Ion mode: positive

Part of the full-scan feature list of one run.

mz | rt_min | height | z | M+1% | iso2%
293.855 | 10.65 | 2.3e3 | - | - | -
68.993 | 10.66 | 1.4e4 | - | - | -
98.511 | 10.66 | 1.3e4 | - | - | -
186.954 | 10.66 | 6.0e3 | - | - | -
223.987 | 10.66 | 4.2e3 | - | - | -
504.832 | 10.66 | 3.5e3 | - | - | -
88.508 | 10.66 | 3.1e3 | - | - | -
175.533 | 10.66 | 2.8e3 | - | - | -
115.977 | 10.66 | 1.3e4 | - | - | -
204.967 | 10.66 | 2.7e3 | - | - | -
275.888 | 10.67 | 1.5e4 | - | - | -
274.900 | 10.67 | 2.7e3 | - | - | -
61.007 | 10.67 | 6.0e3 | - | - | -
348.821 | 10.67 | 3.1e3 | - | - | -
262.919 | 10.67 | 2.7e3 | - | - | -
392.814 | 10.68 | 1.2e4 | - | - | -
82.013 | 10.68 | 4.3e3 | - | - | -
388.842 | 10.68 | 3.8e3 | - | - | -
282.903 | 10.68 | 3.1e3 | - | - | -
73.531 | 10.68 | 2.5e3 | - | - | -
293.898 | 10.68 | 2.2e3 | - | - | -
112.956 | 10.69 | 1.4e4 | - | - | -
477.772 | 10.69 | 2.6e3 | - | - | -
126.955 | 10.69 | 8.8e3 | - | - | -
244.946 | 10.69 | 5.5e3 | - | - | -
134.115 | 10.69 | 2.2e3 | - | - | -
241.995 | 10.69 | 2.2e3 | - | - | -
461.799 | 10.69 | 2.1e3 | - | - | -
233.965 | 10.69 | 2.1e3 | - | - | -
176.971 | 10.70 | 1.3e4 | - | - | -
236.939 | 10.70 | 6.0e3 | - | - | -
154.003 | 10.70 | 3.6e3 | - | - | -
325.870 | 10.70 | 3.1e3 | - | - | -
401.870 | 10.70 | 2.4e3 | - | - | -
410.827 | 10.70 | 2.1e3 | - | - | -
297.875 | 10.70 | 6.3e3 | - | - | -
372.867 | 10.70 | 3.8e3 | - | - | -
56.965 | 10.70 | 2.8e3 | - | - | -
211.955 | 10.70 | 2.6e3 | - | - | -
208.942 | 10.71 | 1.5e4 | - | - | -
272.929 | 10.71 | 6.2e3 | - | - | -
237.907 | 10.71 | 5.2e3 | - | - | -
256.941 | 10.71 | 4.7e3 | - | - | -
315.873 | 10.71 | 2.2e3 | - | - | -
226.955 | 10.71 | 2.9e3 | - | - | -
338.903 | 10.71 | 2.2e3 | - | - | -
229.142 | 10.71 | 2.1e3 | - | - | -
433.798 | 10.72 | 2.1e3 | - | - | -
215.927 | 10.72 | 4.4e3 | - | - | -
298.878 | 10.72 | 3.0e3 | - | - | -
332.850 | 10.72 | 2.6e3 | - | - | -
148.976 | 10.73 | 5.8e3 | - | - | -
365.828 | 10.73 | 3.3e3 | - | - | -
449.779 | 10.73 | 3.0e3 | - | - | -
348.824 | 10.74 | 3.5e3 | - | - | -
298.040 | 10.74 | 2.2e3 | - | - | -
321.898 | 10.76 | 2.7e3 | - | - | -
231.901 | 10.77 | 5.1e3 | - | - | -
320.828 | 10.77 | 4.1e3 | - | - | -
243.919 | 10.77 | 3.9e3 | - | - | -
338.898 | 10.77 | 2.1e3 | - | - | -
404.813 | 10.77 | 2.5e3 | - | - | -
227.945 | 10.78 | 2.2e3 | - | - | -
131.971 | 10.78 | 7.0e3 | - | - | -
199.975 | 10.79 | 4.1e3 | - | - | -
285.892 | 10.79 | 4.1e3 | - | - | -
203.905 | 10.79 | 2.2e3 | - | - | -
175.534 | 10.80 | 3.5e3 | - | - | -
194.152 | 10.80 | 5.5e3 | - | - | -
366.805 | 10.81 | 2.0e3 | - | - | -
277.863 | 10.81 | 4.1e3 | - | - | -
177.951 | 10.81 | 3.7e3 | - | - | -
407.830 | 10.81 | 2.1e3 | - | - | -
259.892 | 10.82 | 1.7e4 | - | - | -
256.938 | 10.82 | 3.2e3 | - | - | -
305.901 | 10.83 | 5.4e3 | - | - | -
177.947 | 10.83 | 3.9e3 | - | - | -
298.043 | 10.83 | 2.5e3 | - | - | -
272.919 | 10.83 | 4.2e3 | - | - | -
334.870 | 10.84 | 6.1e3 | - | - | -
407.836 | 10.84 | 2.4e3 | - | - | -
237.910 | 10.84 | 2.2e3 | - | - | -
318.898 | 10.84 | 5.9e3 | - | - | -
302.925 | 10.84 | 3.7e3 | - | - | -
252.968 | 10.84 | 2.6e3 | - | - | -
423.805 | 10.84 | 2.4e3 | - | - | -
210.934 | 10.86 | 2.0e3 | - | - | -
274.951 | 10.86 | 2.6e3 | - | - | -
152.994 | 10.87 | 5.3e3 | - | - | -
279.910 | 10.88 | 2.9e3 | - | - | -
193.928 | 10.89 | 2.1e3 | - | - | -
234.946 | 10.90 | 3.9e3 | - | - | -
273.951 | 10.91 | 1.6e4 | - | - | -
157.464 | 10.91 | 2.0e3 | - | - | -
323.878 | 10.91 | 3.1e3 | - | - | -
407.831 | 10.91 | 2.2e3 | - | - | -
256.938 | 10.91 | 2.1e3 | - | - | -
190.967 | 10.92 | 2.6e3 | - | - | -
295.880 | 10.93 | 2.9e3 | - | - | -
285.895 | 10.93 | 2.6e3 | - | - | -
297.868 | 10.93 | 2.6e3 | - | - | -
166.469 | 10.93 | 2.5e3 | - | - | -
441.813 | 10.93 | 2.1e3 | - | - | -
336.909 | 10.94 | 5.2e3 | - | - | -
252.958 | 10.94 | 2.5e3 | - | - | -
169.045 | 10.94 | 3.7e3 | - | - | -
190.965 | 10.96 | 2.9e3 | - | - | -
298.039 | 10.96 | 2.8e3 | - | - | -
290.940 | 10.96 | 3.0e3 | - | - | -
274.951 | 10.97 | 2.6e3 | - | - | -
145.955 | 10.97 | 2.8e3 | - | - | -
218.974 | 10.98 | 6.1e3 | - | - | -
279.907 | 10.98 | 3.0e3 | - | - | -
156.988 | 10.99 | 2.3e3 | - | - | -
297.868 | 10.99 | 2.1e3 | - | - | -
82.016 | 11.00 | 2.0e3 | - | - | -
88.953 | 11.00 | 1.7e4 | - | - | -
198.942 | 11.00 | 1.2e4 | - | - | -
280.097 | 11.00 | 6.5e3 | - | - | -
100.112 | 11.00 | 5.9e3 | - | - | -
187.928 | 11.00 | 3.8e3 | - | - | -
256.949 | 11.00 | 2.2e3 | - | - | -
305.900 | 11.01 | 6.5e3 | - | - | -
352.880 | 11.01 | 2.6e3 | - | - | -
239.966 | 11.02 | 2.2e3 | - | - | -
156.989 | 11.03 | 2.5e3 | - | - | -
320.938 | 11.03 | 2.2e3 | - | - | -
177.951 | 11.03 | 5.5e3 | - | - | -
260.925 | 11.03 | 5.1e3 | - | - | -
252.958 | 11.03 | 2.4e3 | - | - | -
291.928 | 11.03 | 2.1e3 | - | - | -
259.895 | 11.04 | 6.5e3 | - | - | -
231.904 | 11.04 | 2.5e3 | - | - | -
425.840 | 11.04 | 2.3e3 | - | - | -
259.892 | 11.08 | 6.0e3 | - | - | -
217.994 | 11.08 | 3.6e3 | - | - | -
307.903 | 11.09 | 3.5e3 | - | - | -
254.997 | 11.10 | 4.2e3 | - | - | -
261.898 | 11.10 | 3.0e3 | - | - | -
259.895 | 11.10 | 4.7e3 | - | - | -
239.966 | 11.11 | 2.2e3 | - | - | -
260.922 | 11.13 | 4.0e3 | - | - | -
216.086 | 11.16 | 2.5e3 | - | - | -
355.037 | 11.17 | 2.4e3 | - | - | -
155.978 | 11.19 | 3.9e3 | - | - | -
354.920 | 11.19 | 3.8e3 | - | - | -
177.951 | 11.20 | 5.8e3 | - | - | -
146.974 | 11.20 | 2.7e3 | - | - | -
216.083 | 11.21 | 2.5e3 | - | - | -
195.957 | 11.21 | 6.1e3 | - | - | -
194.154 | 11.22 | 5.0e3 | - | - | -
236.942 | 11.22 | 4.4e3 | - | - | -
156.989 | 11.24 | 2.2e3 | - | - | -
155.974 | 11.25 | 3.5e3 | - | - | -
231.904 | 11.30 | 2.3e3 | - | - | -
274.958 | 11.30 | 3.2e3 | - | - | -
220.166 | 11.30 | 2.6e3 | - | - | -
155.976 | 11.33 | 3.1e3 | - | - | -
307.904 | 11.34 | 3.6e3 | - | - | -
259.892 | 11.34 | 2.4e3 | - | - | -
220.169 | 11.34 | 2.5e3 | - | - | -
279.907 | 11.35 | 4.3e3 | - | - | -
236.939 | 11.36 | 4.5e3 | - | - | -
204.045 | 11.36 | 2.6e3 | - | - | -
254.997 | 11.36 | 5.5e3 | - | - | -
217.994 | 11.36 | 3.1e3 | - | - | -
177.952 | 11.37 | 4.7e3 | - | - | -
274.958 | 11.37 | 3.3e3 | - | - | -
220.166 | 11.38 | 2.7e3 | - | - | -
136.060 | 11.38 | 2.1e3 | - | - | -
278.935 | 11.40 | 3.6e3 | - | - | -
275.987 | 11.41 | 2.0e3 | - | - | -
216.083 | 11.42 | 2.3e3 | - | - | -
155.975 | 11.43 | 3.2e3 | - | - | -
254.997 | 11.46 | 4.8e3 | - | - | -
239.966 | 11.47 | 2.5e3 | - | - | -
241.995 | 11.47 | 2.0e3 | - | - | -
198.942 | 11.50 | 1.3e4 | - | - | -
77.039 | 11.50 | 1.2e4 | - | - | -
299.047 | 11.50 | 9.8e3 | - | - | -
280.100 | 11.50 | 7.7e3 | - | - | -
100.113 | 11.50 | 7.7e3 | - | - | -
345.882 | 11.50 | 6.8e3 | - | - | -
350.837 | 11.50 | 6.8e3 | - | - | -
368.847 | 11.50 | 5.6e3 | - | - | -
101.951 | 11.50 | 3.1e3 | - | - | -
464.811 | 11.50 | 2.4e3 | - | - | -
135.119 | 11.50 | 2.4e3 | - | - | -
461.807 | 11.50 | 2.3e3 | - | - | -
271.913 | 11.51 | 8.4e3 | - | - | -
274.958 | 11.51 | 3.3e3 | - | - | -
216.089 | 11.51 | 2.8e3 | - | - | -
257.975 | 11.51 | 8.3e3 | - | - | -
279.907 | 11.51 | 3.7e3 | - | - | -
357.079 | 11.51 | 2.9e3 | - | - | -
276.895 | 11.52 | 2.6e3 | - | - | -
263.928 | 11.52 | 2.0e3 | - | - | -
204.043 | 11.52 | 2.6e3 | - | - | -
112.977 | 11.53 | 2.5e3 | - | - | -
155.976 | 11.53 | 2.7e3 | - | - | -
